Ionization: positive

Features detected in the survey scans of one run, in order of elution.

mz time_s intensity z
232.967 1365 3.2e5 -
139.988 1365 2.9e5 -
186.956 1368 9.8e5 -
284.911 1368 5.8e5 -
304.932 1368 4.6e5 -
244.191 1368 4.2e5 -
200.996 1368 3.9e5 -
199.996 1368 3.3e5 -
199.975 1368 3.0e5 -
234.943 1368 2.8e5 -
186.980 1368 2.2e5 -
257.968 1368 2.1e5 -
354.285 1371 1.0e6 -
254.949 1371 8.4e5 -
225.987 1371 4.5e5 -
227.200 1371 4.1e5 -
200.173 1371 1.6e5 -
237.185 1374 1.1e6 -
303.884 1374 8.4e5 -
186.981 1374 6.8e5 -
254.211 1374 3.7e5 -
184.961 1374 3.3e5 -
259.167 1374 3.2e5 -
158.003 1374 3.2e5 -
219.174 1374 2.6e5 -
243.002 1374 2.2e5 -
113.964 1374 1.7e5 -
145.438 1377 8.8e5 -
214.090 1377 6.3e5 -
239.225 1377 4.5e5 -
211.169 1377 4.4e5 -
172.977 1377 4.3e5 -
181.014 1377 4.2e5 -
312.362 1377 4.1e5 -
196.017 1377 4.1e5 -
259.016 1377 3.5e5 -
199.997 1377 3.3e5 -
202.996 1377 2.5e5 -
223.013 1377 1.6e5 -
201.976 1381 5.9e5 -
